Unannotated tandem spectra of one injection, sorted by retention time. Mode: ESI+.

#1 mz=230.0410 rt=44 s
86.096 688
142.022 82
169.987 87
170.018 87
184.032 92
184.132 78
186.079 87
200.071 92
201.113 133
212.030 82
215.091 999
216.107 82
230.042 339

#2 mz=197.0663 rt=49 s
112.086 91
137.063 76
137.097 87
140.045 549
150.962 54
155.046 76
170.953 40
173.967 84
173.983 138
191.992 51
197.068 999

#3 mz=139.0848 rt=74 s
96.052 60
98.975 57
116.980 203
120.015 63
120.991 155
121.036 66
122.005 72
124.064 72
134.995 63
139.086 999

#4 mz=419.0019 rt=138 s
85.030 92
109.028 160
123.003 78
127.035 95
135.005 73
163.017 154
165.007 152
198.994 146
201.013 53
209.008 62
219.019 121
219.066 60
221.018 202
222.019 82
226.994 64
227.991 130
237.024 88
237.970 99
238.981 161
308.999 85
375.209 56
419.005 999

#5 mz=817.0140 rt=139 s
163.020 32
182.996 50
200.989 44
221.020 156
223.012 69
236.973 30
238.985 160
240.981 107
307.993 34
308.998 30
319.001 40
344.997 38
415.992 72
416.996 121
417.492 52
417.991 159
418.490 53
419.003 999
420.006 176
421.000 814
422.001 115
422.997 148

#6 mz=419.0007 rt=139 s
86.093 239
105.014 158
119.090 191
145.048 225
146.956 129
154.066 115
156.098 163
159.001 201
170.062 191
185.044 120
200.995 120
221.024 492
235.967 201
236.984 382
238.981 607
270.184 139
332.154 148
385.183 177
405.152 182
416.158 120
416.665 158
419.007 999

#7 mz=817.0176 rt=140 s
173.129 67
173.170 67
201.004 108
221.094 67
240.978 150
256.131 81
274.185 67
308.999 67
328.992 90
397.214 65
413.232 65
418.494 67
418.999 999
419.991 90
420.999 528
421.065 81
422.007 70
422.999 229
426.180 70
512.267 79
665.531 70
813.436 148

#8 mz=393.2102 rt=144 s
119.081 116
121.067 125
123.078 142
128.106 116
132.062 103
133.077 181
141.067 194
141.993 121
146.059 108
148.943 121
150.091 108
165.113 112
182.077 138
197.112 142
204.075 151
223.103 108
261.135 121
274.097 112
283.082 108
287.174 112
357.131 116
393.213 999

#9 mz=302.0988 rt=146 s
92.982 190
116.074 85
144.102 127
148.079 75
151.041 85
155.098 75
159.087 139
163.000 999
164.001 190
164.995 72
172.074 106
189.099 85
196.102 103
223.019 75
224.090 103
232.038 97
252.097 75
276.108 75
284.093 78
288.156 75
300.139 103
300.172 130

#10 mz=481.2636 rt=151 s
84.050 116
88.022 80
91.059 98
118.059 104
169.029 104
170.093 101
186.093 89
204.125 80
206.114 122
220.025 74
251.099 74
259.110 86
263.176 77
269.097 77
288.076 104
314.137 92
338.128 116
348.170 77
418.172 92
436.152 125
450.202 95
481.262 999

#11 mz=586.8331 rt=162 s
87.043 204
89.061 463
95.048 194
99.046 131
131.071 166
133.087 999
139.024 156
151.090 169
169.050 183
177.110 290
199.109 173
225.133 142
233.069 138
251.084 156
274.097 131
305.161 290
349.186 204
375.201 249
393.201 263
437.226 142
463.259 204
521.261 225

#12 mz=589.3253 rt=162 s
83.048 112
87.042 264
89.058 999
90.062 114
95.048 149
113.058 165
129.054 114
133.087 899
134.088 182
151.095 94
155.066 121
177.108 180
207.050 165
239.149 145
287.153 151
301.184 119
331.179 110
375.194 157
525.313 100
586.306 821
586.806 308
587.296 102

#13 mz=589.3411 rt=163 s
79.053 184
89.061 570
109.066 209
131.068 115
133.082 999
135.072 126
177.111 422
189.096 144
213.095 148
232.132 144
239.144 159
263.075 155
276.159 170
277.105 123
283.181 162
336.120 130
385.112 126
393.203 162
560.276 141
586.296 343
586.803 231
587.340 123

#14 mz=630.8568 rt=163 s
87.044 133
89.059 999
133.085 594
137.061 246
177.112 461
196.089 154
207.050 140
209.101 101
221.138 150
239.148 200
261.116 135
283.176 118
287.148 145
305.169 176
331.172 113
343.163 256
349.179 268
393.215 130
437.228 205
569.326 104
586.311 111
609.321 121

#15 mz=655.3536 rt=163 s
89.058 257
133.087 241
155.068 38
163.028 49
177.112 84
189.046 36
247.045 41
261.139 55
303.115 40
371.212 36
393.207 96
394.219 48
421.195 57
463.269 37
481.265 65
503.239 36
524.234 55
633.339 75
652.339 183
652.837 223
653.337 55
655.357 999

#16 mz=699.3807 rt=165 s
87.043 93
89.061 360
131.063 43
133.085 374
137.059 49
155.067 48
177.109 141
179.125 61
217.112 87
243.116 63
261.077 46
305.160 82
349.180 78
481.275 63
503.246 43
639.341 47
641.284 44
696.369 365
696.876 204
697.394 59
697.874 61
699.375 999

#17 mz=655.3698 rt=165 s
87.043 577
89.062 999
102.069 166
131.067 161
133.086 989
134.090 206
177.111 331
190.089 221
283.171 256
285.165 191
320.190 191
331.173 191
332.198 161
341.151 447
478.725 206
481.671 201
581.198 161
611.225 186
652.343 261
653.293 191
653.340 226
653.411 161

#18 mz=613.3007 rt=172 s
121.007 93
129.066 72
153.060 70
154.939 72
211.123 86
231.083 75
274.151 72
283.148 82
290.047 70
321.154 292
343.171 206
363.172 70
365.150 394
366.155 102
383.159 70
399.140 79
424.106 75
430.221 77
457.680 88
482.226 82
591.333 109
613.301 999

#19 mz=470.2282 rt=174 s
116.072 32
166.057 30
179.098 28
180.105 51
183.113 35
285.117 32
309.120 45
317.148 56
345.092 35
345.145 999
346.144 130
347.150 41
372.262 28
451.221 57
466.233 73
466.274 29
467.231 117
468.124 30
468.175 33
468.276 30
468.312 50
470.227 273

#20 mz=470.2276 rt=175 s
143.085 25
159.100 24
180.082 30
180.103 40
199.150 21
211.079 21
212.113 22
223.099 26
225.105 30
239.118 49
284.121 47
317.143 34
327.137 35
345.144 999
346.145 213
347.143 29
353.247 25
389.270 27
467.225 23
467.284 24
468.244 23
470.223 159

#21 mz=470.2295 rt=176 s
139.045 20
162.087 24
180.099 28
196.098 26
211.127 29
213.107 33
213.138 26
266.125 20
268.120 27
271.105 33
284.129 28
285.124 82
299.131 24
311.190 21
312.072 21
317.152 49
345.144 999
346.147 163
347.154 26
359.191 31
467.229 38
470.228 117

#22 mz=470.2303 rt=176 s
182.080 33
211.088 27
237.131 25
266.312 27
278.089 35
286.142 25
301.141 27
311.210 26
345.145 999
346.149 188
347.147 25
355.266 29
432.138 25
445.156 43
460.676 26
463.248 46
467.236 45
467.289 35
468.145 30
468.245 54
468.305 36
470.225 248

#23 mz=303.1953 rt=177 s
117.069 82
119.085 53
133.100 83
145.101 81
157.100 89
159.119 56
161.130 121
183.118 65
199.147 179
227.142 179
239.179 275
240.180 104
245.153 250
248.139 53
257.139 57
257.190 906
266.114 62
275.200 61
285.184 628
286.191 82
287.176 75
303.197 999

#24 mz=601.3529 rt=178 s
84.082 98
86.098 107
108.091 71
129.103 207
130.091 120
147.114 176
163.062 82
209.165 91
213.171 71
229.211 80
313.125 89
339.106 69
339.295 74
408.348 69
420.188 71
485.376 207
503.325 80
503.383 999
504.388 303
505.389 114
552.244 76
599.240 74

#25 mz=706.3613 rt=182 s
137.052 104
225.118 76
226.101 82
233.097 104
234.104 88
246.098 91
275.094 82
293.131 128
311.149 110
326.164 384
341.227 94
359.156 79
386.181 107
394.194 97
396.228 85
414.191 88
451.160 79
458.206 999
459.208 588
460.216 91
461.224 107
706.354 426

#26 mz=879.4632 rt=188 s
209.112 76
283.142 81
303.181 90
316.178 146
325.155 70
343.170 171
374.193 95
375.193 403
376.196 70
404.199 76
434.204 319
435.209 79
448.232 135
449.237 73
468.241 84
507.234 168
508.238 291
631.314 999
632.317 254
633.311 143
634.326 93
879.468 957

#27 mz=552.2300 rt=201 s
136.926 109
147.116 92
149.134 78
232.070 80
395.223 187
396.224 96
407.193 72
413.235 684
414.240 276
431.247 442
432.248 68
449.256 102
493.191 137
495.164 76
511.206 322
512.203 120
513.253 67
529.211 999
530.205 152
531.220 105
547.223 172
547.258 92

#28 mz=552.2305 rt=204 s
120.052 81
192.880 83
230.911 74
259.166 76
305.155 148
323.129 74
357.206 81
395.234 220
396.233 150
411.215 79
413.238 511
414.234 204
424.172 72
431.243 324
432.249 79
493.181 76
494.181 102
511.205 169
529.214 999
530.214 183
531.228 125
547.224 289

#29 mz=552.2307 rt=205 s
126.019 103
219.186 100
251.089 89
295.123 103
297.142 86
321.138 115
357.275 80
378.161 80
381.181 86
395.227 318
413.236 976
414.233 175
431.241 320
449.218 80
493.207 80
511.203 195
529.214 999
530.220 146
531.221 115
547.226 206
548.230 100
549.221 92

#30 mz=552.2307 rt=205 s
146.107 43
149.098 41
190.953 54
245.119 56
322.124 44
323.154 52
337.161 44
395.219 135
413.237 169
414.258 65
431.244 108
449.263 63
493.153 44
493.204 73
511.203 204
517.326 50
529.216 999
530.218 226
531.222 82
547.223 302
548.229 145
550.393 45

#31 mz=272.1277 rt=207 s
107.084 85
113.965 61
135.039 82
147.117 73
169.986 50
173.060 53
176.079 111
188.073 61
201.012 64
201.056 535
202.059 47
206.137 126
215.083 70
221.152 53
233.008 64
233.131 67
239.051 55
239.145 55
243.106 61
270.108 38
272.129 999

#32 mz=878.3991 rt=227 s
229.136 13
303.132 13
308.125 999
309.128 199
310.133 28
310.175 11
311.148 11
326.134 164
326.180 11
327.142 30
349.136 12
448.205 11
486.323 10
593.262 95
594.261 53
595.275 20
596.279 11

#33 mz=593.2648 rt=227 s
122.060 27
189.082 29
259.001 27
259.072 29
269.053 35
303.188 35
308.126 999
309.131 173
310.141 108
323.180 27
326.138 175
327.140 49
341.661 31
343.164 102
349.160 32
351.167 37
355.124 29
389.708 34
414.127 27
424.964 31
456.664 32
591.306 58

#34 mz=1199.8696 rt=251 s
357.280 14
415.283 999
416.286 261
417.290 36
433.293 175
434.296 43
807.577 253
808.582 112
809.584 27

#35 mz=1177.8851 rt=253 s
163.150 40
195.139 31
215.172 31
221.156 34
243.214 67
337.250 36
338.261 34
339.268 96
340.265 43
355.259 48
356.269 70
357.278 999
358.284 265
373.272 51
375.296 52
376.297 44
767.597 38
783.576 121
784.597 78
785.589 329
786.598 161
787.598 65

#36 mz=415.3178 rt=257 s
95.087 47
121.102 56
131.087 48
135.117 55
145.102 40
157.098 41
159.118 52
200.150 37
213.157 59
213.180 46
227.181 72
241.195 76
255.205 51
281.234 53
287.192 39
292.233 34
355.265 48
361.287 57
395.296 114
397.310 999
398.310 171
413.286 53

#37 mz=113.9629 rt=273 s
80.993 363
93.984 400
113.964 999

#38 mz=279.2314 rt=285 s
81.068 159
95.085 171
96.082 85
119.084 139
123.113 115
137.129 139
143.006 88
149.023 76
163.113 90
165.124 105
177.125 110
186.052 98
191.103 95
191.143 95
195.140 107
209.151 117
223.172 173
224.158 78
224.167 107
243.210 107
266.258 81
279.232 999

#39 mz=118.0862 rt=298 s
76.928 68
118.086 999

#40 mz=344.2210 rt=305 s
85.900 36
86.096 76
112.082 37
123.071 27
124.042 56
131.072 34
131.928 24
135.042 194
136.044 24
137.059 26
168.136 27
171.095 36
191.035 23
213.042 34
221.191 29
222.164 29
236.169 19
263.974 63
289.035 27
303.066 32
339.883 20
344.224 999

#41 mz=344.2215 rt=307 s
79.055 30
86.099 29
112.070 33
114.055 31
117.996 25
135.043 177
136.046 35
153.013 26
163.088 28
199.083 33
222.191 87
241.123 45
246.019 24
248.035 35
262.037 25
281.035 28
302.118 31
309.166 43
314.200 54
327.975 35
342.215 32
344.224 999

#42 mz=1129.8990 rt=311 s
135.116 65
149.133 77
151.148 26
163.146 83
175.148 26
177.164 68
189.161 29
195.137 62
209.151 46
223.169 27
235.165 28
249.186 46
263.202 48
323.272 75
341.282 133
359.295 999
360.297 229
361.300 48
735.595 33
736.595 28
753.599 87
754.617 37

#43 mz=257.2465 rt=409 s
75.042 61
81.062 55
83.086 100
85.100 97
89.055 121
101.059 112
107.085 58
121.087 91
125.095 137
135.117 64
145.123 91
153.012 79
166.178 64
167.147 42
167.156 67
177.092 94
191.993 61
194.032 88
201.179 67
219.211 103
233.898 55
257.249 999

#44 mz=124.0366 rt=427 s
82.064 140
96.060 324
108.054 184
124.038 999

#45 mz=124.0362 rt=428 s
116.970 370
124.039 999

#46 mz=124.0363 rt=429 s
123.039 102
123.088 75
123.961 109
124.039 999
124.086 803

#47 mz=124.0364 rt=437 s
107.057 458
124.036 999

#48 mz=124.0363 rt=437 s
107.059 298
124.034 999

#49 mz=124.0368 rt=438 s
123.056 96
123.082 215
124.038 427
124.086 999

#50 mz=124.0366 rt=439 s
84.044 196
124.040 999

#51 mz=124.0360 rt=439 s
123.295 58
124.035 692
124.086 999
124.376 45

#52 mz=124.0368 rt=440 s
83.060 110
107.055 250
124.034 999

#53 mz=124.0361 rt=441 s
123.078 110
124.036 221
124.085 999

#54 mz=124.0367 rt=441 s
83.061 352
124.036 999

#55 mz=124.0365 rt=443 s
83.049 91
124.037 999

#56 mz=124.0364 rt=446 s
84.047 168
106.010 359
107.012 191
124.038 999

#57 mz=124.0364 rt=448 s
84.041 100
92.948 194
99.004 131
124.036 999

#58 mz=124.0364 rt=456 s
83.060 87
124.036 999

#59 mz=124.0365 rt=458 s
123.088 127
124.041 408
124.087 999

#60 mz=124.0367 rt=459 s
84.051 349
107.060 337
124.034 999

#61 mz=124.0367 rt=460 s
84.057 196
107.062 274
124.038 999

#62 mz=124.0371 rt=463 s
123.076 67
124.035 267
124.088 999
124.298 57

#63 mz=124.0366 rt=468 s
86.887 114
124.039 999

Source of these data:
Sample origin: Homo sapiens
Mass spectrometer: maXis
Material: feces
Method: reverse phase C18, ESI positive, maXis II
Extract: methanol-water (1:1)
Clinical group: healthy
Study: twin study
Keywords: fecal, NAFLD, twins
